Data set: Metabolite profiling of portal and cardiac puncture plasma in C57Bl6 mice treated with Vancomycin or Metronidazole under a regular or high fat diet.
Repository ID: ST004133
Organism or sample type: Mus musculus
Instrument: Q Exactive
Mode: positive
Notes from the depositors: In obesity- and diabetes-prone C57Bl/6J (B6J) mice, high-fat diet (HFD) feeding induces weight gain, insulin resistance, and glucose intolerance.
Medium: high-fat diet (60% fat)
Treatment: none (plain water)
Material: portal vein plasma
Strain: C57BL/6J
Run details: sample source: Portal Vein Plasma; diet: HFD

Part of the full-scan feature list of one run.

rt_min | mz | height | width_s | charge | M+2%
1.51 | 147.116 | 3.7e5 | 7 | - | -
1.51 | 243.209 | 3.6e5 | 6 | 1 | -
1.51 | 311.219 | 3.1e5 | 6 | 1 | -
1.51 | 121.100 | 2.9e5 | 6 | 1 | -
1.51 | 76.732 | 2.9e5 | 3 | - | -
1.51 | 689.601 | 2.0e5 | 6 | - | -
1.51 | 295.225 | 1.3e6 | 5 | - | -
1.51 | 666.613 | 1.1e6 | 7 | 1 | -
1.51 | 161.132 | 6.3e5 | 7 | - | -
1.51 | 76.733 | 5.0e5 | 3 | - | -
1.51 | 768.570 | 4.9e5 | 5 | - | -
1.51 | 277.214 | 4.0e5 | 7 | 1 | -
1.51 | 687.565 | 3.7e5 | 6 | 1 | 16
1.51 | 149.132 | 3.1e5 | 7 | - | -
1.51 | 696.587 | 3.0e5 | 4 | - | -
1.51 | 303.229 | 2.3e5 | 6 | 1 | -
1.51 | 76.845 | 2.3e5 | 6 | - | -
1.51 | 219.209 | 2.3e5 | 7 | - | -
1.51 | 79.400 | 2.2e5 | 6 | - | -
1.51 | 673.586 | 2.0e5 | 7 | - | -
1.52 | 293.209 | 3.4e5 | 5 | 1 | -
1.52 | 320.228 | 2.2e5 | 5 | - | -
1.52 | 257.225 | 1.9e5 | 6 | - | -
1.52 | 758.214 | 1.7e5 | 4 | - | -
1.52 | 776.225 | 3.3e5 | 3 | 1 | 59
1.52 | 706.607 | 2.5e5 | 6 | - | -
1.52 | 684.197 | 2.5e5 | 4 | - | -
1.52 | 296.228 | 2.4e5 | 5 | - | -
1.52 | 769.573 | 2.4e5 | 5 | 1 | 21
1.52 | 685.197 | 2.2e5 | 3 | 1 | -
1.52 | 754.590 | 2.1e5 | 6 | - | -
1.52 | 203.178 | 1.7e5 | 7 | - | -
1.53 | 532.437 | 1.6e6 | 5 | 1 | 5
1.53 | 383.328 | 7.5e5 | 13 | 1 | -
1.53 | 515.410 | 5.9e5 | 5 | 1 | -
1.53 | 610.179 | 4.3e5 | 4 | 1 | 35
1.53 | 688.596 | 4.1e5 | 6 | - | -
1.53 | 660.551 | 3.5e5 | 4 | 1 | -
1.53 | 682.534 | 2.8e5 | 5 | 1 | -
1.53 | 301.214 | 2.4e5 | 6 | - | -
